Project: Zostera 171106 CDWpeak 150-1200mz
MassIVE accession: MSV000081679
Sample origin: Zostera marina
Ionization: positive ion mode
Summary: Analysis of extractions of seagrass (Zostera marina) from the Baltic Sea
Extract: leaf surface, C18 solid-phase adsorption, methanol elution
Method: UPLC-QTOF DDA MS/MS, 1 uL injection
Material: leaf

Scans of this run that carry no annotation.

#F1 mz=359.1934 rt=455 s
234.0719 (34), 317.1081 (100), 317.1994 (37), 318.1055 (35), 319.1125 (34), 319.2279 (60), 340.3614 (47)

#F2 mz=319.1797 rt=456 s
156.9883 (35), 168.8624 (33), 179.1400 (39), 199.1129 (34), 199.1264 (73), 199.1407 (37), 199.8671 (49), 218.8730 (48), 239.0824 (35), 239.8871 (45), 240.8476 (38), 240.8877 (100), 256.2648 (32), 262.8891 (37), 277.1827 (33), 277.2319 (53), 279.0576 (34), 279.0849 (67), 279.0965 (39), 279.1978 (32), 303.1456 (52), 319.1780 (33)

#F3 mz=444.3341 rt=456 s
155.0056 (59), 179.1783 (32), 181.1605 (40), 195.9147 (49), 195.9236 (86), 249.1709 (35), 284.2704 (56), 321.0722 (32), 321.1436 (85), 322.9169 (49), 323.0818 (100), 325.0688 (34), 362.1346 (34), 362.1485 (33), 362.1662 (82), 363.1653 (35), 363.1778 (65), 364.1091 (34), 366.1064 (32), 367.3430 (87), 407.2108 (46), 444.3325 (42)

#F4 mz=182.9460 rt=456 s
155.0915 (100), 166.2057 (27), 167.1433 (22)

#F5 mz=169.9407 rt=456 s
151.0310 (29), 151.0409 (60), 151.9642 (28), 153.0651 (31), 155.9714 (62), 155.9829 (100), 156.0934 (28), 158.1051 (29), 164.0705 (46)

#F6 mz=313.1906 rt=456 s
158.0907 (31), 202.0336 (41), 212.2085 (35), 227.1862 (27), 231.0225 (29), 231.8588 (40), 231.9144 (27), 233.0306 (31), 234.1972 (29), 254.2827 (26), 255.2262 (38), 255.2371 (100), 257.0969 (71), 257.2530 (29), 275.1891 (24), 276.0612 (28), 276.1671 (37), 293.7210 (37), 295.2065 (29), 296.1968 (24), 296.2578 (28), 299.1673 (60)

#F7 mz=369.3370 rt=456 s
268.2565 (2), 268.2716 (4), 324.3273 (100), 325.3266 (12), 325.3384 (4)

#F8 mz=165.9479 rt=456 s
149.9913 (100), 153.9773 (61), 155.9763 (60), 162.0042 (70)

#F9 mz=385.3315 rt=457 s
324.3281 (100), 325.3329 (24), 326.3382 (4), 343.1206 (7), 343.1417 (7), 344.1327 (5), 345.1306 (2), 368.3960 (5)

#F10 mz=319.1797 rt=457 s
175.1447 (65), 175.1524 (72), 179.0772 (44), 197.9252 (45), 217.1555 (52), 237.8992 (56), 237.9180 (61), 238.8425 (57), 240.8870 (45), 240.8972 (54), 249.1919 (46), 258.0684 (53), 262.8886 (63), 265.1858 (50), 278.1717 (43), 279.0134 (43), 279.0868 (100), 279.1089 (43), 279.2088 (49), 280.0962 (44), 281.2292 (53), 282.2225 (44)

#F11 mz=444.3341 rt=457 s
223.0942 (25), 279.1712 (20), 282.1552 (27), 283.2526 (20), 284.1458 (21), 310.2719 (59), 321.0847 (24), 321.0965 (41), 321.1378 (61), 323.3044 (19), 325.2733 (21), 362.1569 (100), 362.1740 (72), 363.1634 (55), 364.1159 (45), 365.0959 (24), 365.1638 (19), 366.1096 (33), 383.3462 (21), 404.1359 (20), 407.1155 (22), 424.9164 (19)

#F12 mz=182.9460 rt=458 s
164.0171 (44), 166.1732 (46), 170.1473 (81), 173.0581 (43), 173.1040 (100), 177.1906 (43)

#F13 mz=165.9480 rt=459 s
165.0705 (3), 165.0837 (1), 165.1315 (3), 165.9817 (100), 166.0663 (1), 166.0755 (1), 166.0854 (1)

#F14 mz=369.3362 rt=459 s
268.2610 (16), 269.2645 (3), 277.1102 (2), 283.2542 (2), 283.2698 (3), 324.3252 (100), 325.3179 (6), 325.3361 (10), 328.3680 (3), 331.1848 (3)

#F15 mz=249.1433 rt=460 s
162.9976 (18), 166.9598 (30), 167.8619 (34), 168.0487 (20), 168.9072 (46), 169.0297 (16), 169.9103 (22), 183.1806 (18), 188.0957 (23), 193.1222 (100), 205.1983 (40), 207.0206 (22), 208.8843 (36), 208.9994 (44), 209.9245 (24), 209.9369 (72), 211.1603 (21), 215.1768 (22), 232.1856 (24), 233.0779 (17), 235.1322 (25), 249.1393 (31)

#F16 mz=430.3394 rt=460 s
311.2942 (100), 312.2976 (18)

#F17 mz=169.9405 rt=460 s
150.9854 (29), 151.0662 (20), 152.1744 (21), 154.1268 (19), 155.9678 (21), 155.9767 (100), 156.0727 (29), 159.1045 (23), 167.0629 (20)

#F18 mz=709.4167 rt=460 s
157.1112 (91), 184.0781 (100), 233.0652 (42), 239.9376 (45), 253.0128 (43), 293.2211 (66), 309.1555 (62), 310.3150 (65), 328.9579 (43), 395.2929 (48), 398.2816 (49), 405.0885 (68), 473.3238 (49), 497.5335 (48), 500.6612 (45), 512.7521 (43), 618.6611 (51), 667.3525 (68), 676.6551 (69), 680.3782 (72), 688.3599 (78), 692.3923 (48)

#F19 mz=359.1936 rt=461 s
319.2318 (85), 340.3593 (100)

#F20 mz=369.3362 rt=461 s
175.1611 (2), 179.1760 (2), 267.9118 (3), 268.2599 (8), 268.2719 (14), 269.2707 (7), 283.2627 (8), 298.9124 (2), 324.3266 (100), 325.3334 (23), 331.1869 (2), 355.3581 (4)

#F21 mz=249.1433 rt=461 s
162.9911 (16), 165.0061 (15), 168.0593 (53), 168.9008 (13), 169.0153 (20), 178.9852 (18), 189.0899 (21), 189.1634 (27), 202.2350 (29), 207.0212 (22), 207.9882 (15), 208.8921 (20), 209.0027 (20), 209.9326 (100), 209.9444 (19), 210.9385 (33), 211.9234 (25), 214.1140 (13), 231.1427 (14), 231.2044 (19), 233.9271 (14), 249.1425 (26)

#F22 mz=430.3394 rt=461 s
311.2944 (100), 312.2979 (19)

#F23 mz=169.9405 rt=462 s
152.1050 (36), 153.0740 (39), 155.0856 (31), 155.0980 (45), 155.1141 (30), 155.9722 (100), 155.9781 (36), 159.1037 (31)

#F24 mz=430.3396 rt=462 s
311.2945 (100), 312.2976 (20)

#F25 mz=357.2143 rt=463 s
340.3588 (100)

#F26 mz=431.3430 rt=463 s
311.2945 (100), 312.2981 (25), 313.3026 (2)

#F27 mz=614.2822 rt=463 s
358.9348 (69), 361.1799 (68), 383.2104 (79), 463.9133 (65), 482.3628 (100), 516.2671 (64), 520.3372 (70), 550.9182 (63), 597.3898 (64)

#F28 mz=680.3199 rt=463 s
311.2930 (100), 515.3107 (95)

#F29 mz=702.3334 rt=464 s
181.0870 (63), 202.1212 (37), 232.1378 (38), 275.2347 (39), 311.2497 (88), 339.1984 (40), 409.7193 (33), 441.7401 (40), 446.3452 (100), 458.1173 (48), 487.7487 (69), 496.2023 (46), 530.7879 (30), 534.9393 (67), 536.0278 (31), 538.6353 (40), 558.9205 (29), 599.1570 (49), 641.3821 (35), 644.8356 (52), 657.2661 (30), 666.2872 (31)

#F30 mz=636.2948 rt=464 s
636.3485 (100)

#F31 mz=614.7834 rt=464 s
614.3343 (100), 614.5113 (1), 614.8367 (68)

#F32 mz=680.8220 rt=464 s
199.0364 (94), 216.0965 (68), 264.2672 (46), 278.2837 (67), 296.3026 (46), 300.2917 (70), 332.7583 (63), 373.1221 (68), 377.0694 (52), 429.1347 (59), 444.3344 (65), 497.8571 (48), 501.3559 (67), 503.1088 (62), 514.7117 (63), 517.0317 (59), 520.3848 (46), 582.9197 (52), 613.8304 (62), 614.3479 (52), 617.3927 (57), 668.0757 (100)

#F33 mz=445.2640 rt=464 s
155.0070 (35), 195.9231 (35), 197.9153 (39), 228.1394 (35), 237.2392 (50), 241.1126 (47), 260.1740 (30), 282.1441 (33), 282.1629 (51), 283.2709 (79), 301.0858 (44), 305.7545 (31), 323.0745 (100), 336.1250 (30), 362.8190 (29), 363.0480 (49), 370.2241 (36), 406.1203 (29), 406.2427 (26), 411.0767 (30), 427.3642 (27), 445.2615 (30)

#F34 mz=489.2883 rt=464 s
162.9885 (12), 202.1827 (9), 267.0515 (11), 299.2556 (9), 329.8333 (13), 359.0313 (12), 365.1457 (27), 366.1121 (19), 366.6796 (10), 367.0914 (10), 367.1108 (17), 369.1000 (61), 369.1381 (11), 371.0490 (11), 384.2538 (12), 407.1349 (11), 408.1184 (17), 408.1385 (25), 409.1247 (14), 410.1326 (100), 411.1370 (40), 473.3376 (16)

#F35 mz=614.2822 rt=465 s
613.3328 (1), 614.3351 (100)

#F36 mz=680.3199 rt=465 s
207.0317 (39), 254.2050 (38), 290.1916 (28), 299.9785 (38), 370.2316 (33), 374.9990 (46), 471.1952 (38), 473.1439 (31), 492.1568 (26), 512.1462 (34), 535.6735 (31), 543.1604 (36), 551.3116 (32), 561.2537 (37), 561.9951 (27), 572.7776 (26), 602.2525 (30), 614.3301 (100), 628.8313 (38), 637.3678 (38), 658.8455 (30), 662.5637 (26)

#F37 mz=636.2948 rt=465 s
635.3701 (1), 636.3486 (100)

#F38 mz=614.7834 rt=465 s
614.3350 (100), 614.8369 (69)

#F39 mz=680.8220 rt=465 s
233.0683 (38), 292.3066 (48), 296.2994 (58), 352.8452 (52), 354.2936 (36), 453.3332 (45), 458.4515 (38), 468.8416 (40), 483.2731 (41), 512.6196 (44), 515.9541 (53), 521.1827 (37), 538.1732 (37), 543.3120 (71), 609.2877 (53), 612.4971 (40), 614.3354 (100), 614.3599 (73), 614.8229 (58), 624.2608 (77), 642.3808 (38), 662.6575 (48)

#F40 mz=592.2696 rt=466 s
591.3458 (1), 592.3220 (100)

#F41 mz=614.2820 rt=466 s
613.3461 (1), 614.3354 (100)

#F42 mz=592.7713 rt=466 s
592.3216 (100), 592.8235 (68)

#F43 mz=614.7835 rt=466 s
614.3353 (100), 614.4675 (1), 614.8368 (68)

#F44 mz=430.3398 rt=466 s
311.2944 (100), 312.2980 (17)

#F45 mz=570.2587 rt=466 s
569.3165 (1), 570.3090 (100)

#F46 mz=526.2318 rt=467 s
214.1163 (100)

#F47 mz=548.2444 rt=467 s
547.3041 (1), 547.3256 (1), 548.2388 (1), 548.2955 (100)

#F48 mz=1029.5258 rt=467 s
376.8052 (100), 507.2688 (65), 523.2640 (58), 579.3615 (53), 683.3946 (51), 683.4725 (53), 697.0311 (66), 703.2063 (53), 727.0227 (85)

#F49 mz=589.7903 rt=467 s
166.0924 (39), 188.1055 (62), 222.7978 (36), 225.1288 (34), 243.1249 (33), 305.1533 (34), 361.1908 (31), 361.2151 (36), 373.2157 (44), 375.1895 (39), 427.2330 (100), 494.7899 (69), 540.3045 (75), 548.2896 (38), 548.3049 (52), 548.8069 (34), 554.4266 (40), 557.2848 (33), 567.2980 (38), 569.3047 (34), 570.3099 (36), 580.9760 (33)

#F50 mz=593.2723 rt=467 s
419.2253 (100)

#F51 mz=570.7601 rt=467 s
570.3083 (100), 570.8103 (68)

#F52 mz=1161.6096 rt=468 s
172.0701 (12), 279.1073 (12), 373.2013 (7), 419.2346 (7), 463.2310 (8), 604.9978 (7), 610.8768 (17), 676.6172 (9), 681.3607 (12), 708.8719 (8), 781.6309 (9), 821.8910 (9), 859.5092 (25), 941.5275 (8), 941.5507 (7), 963.4725 (9), 1057.6544 (8), 1161.6222 (100)

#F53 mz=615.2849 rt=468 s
236.1757 (43), 284.3049 (72), 287.1028 (66), 303.0630 (46), 313.2744 (54), 370.1620 (49), 395.9728 (65), 407.7816 (85), 426.2318 (56), 443.3332 (87), 447.1688 (44), 490.8238 (46), 497.3486 (50), 505.4025 (49), 539.3680 (54), 544.1983 (44), 548.3051 (100), 559.4546 (53), 569.4389 (59), 578.3165 (49), 599.2268 (50), 603.6503 (41)

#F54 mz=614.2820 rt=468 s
219.9014 (56), 255.0109 (87), 255.2278 (69), 263.1244 (69), 283.2561 (78), 307.2303 (67), 349.1417 (84), 351.1288 (51), 357.8704 (51), 360.1513 (100), 365.1384 (53), 375.3529 (64), 442.9418 (73), 462.0566 (75), 477.3953 (60), 528.3602 (91), 537.1630 (55), 540.2496 (69), 542.7260 (69), 548.2937 (94), 570.8102 (69), 601.9263 (53)

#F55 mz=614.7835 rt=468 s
201.1132 (31), 248.8952 (44), 305.1281 (30), 309.3291 (24), 310.3145 (30), 313.2853 (25), 322.8348 (26), 337.2785 (21), 374.8625 (28), 385.8331 (26), 389.0730 (29), 437.9814 (72), 442.3287 (34), 443.6815 (29), 456.7095 (22), 467.2579 (27), 485.9262 (78), 535.2565 (41), 542.2677 (29), 548.2888 (100), 548.8035 (26), 584.4567 (21)

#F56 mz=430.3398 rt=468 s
311.2948 (100), 312.2982 (21), 313.3003 (3)

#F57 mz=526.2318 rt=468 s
525.2893 (1), 526.2831 (100)

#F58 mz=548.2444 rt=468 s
547.3077 (1), 548.2961 (100)

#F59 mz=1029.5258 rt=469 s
1029.5773 (100)

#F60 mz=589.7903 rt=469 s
177.1203 (29), 221.1407 (28), 283.2606 (28), 324.1810 (53), 331.1763 (36), 357.1498 (53), 368.3723 (40), 371.1633 (49), 456.6860 (86), 461.7821 (44), 471.1911 (28), 471.3481 (30), 479.6910 (37), 483.7437 (28), 500.2728 (28), 504.2579 (41), 526.2735 (49), 534.7615 (31), 548.2941 (34), 548.7989 (100), 548.8384 (64), 549.3254 (40)
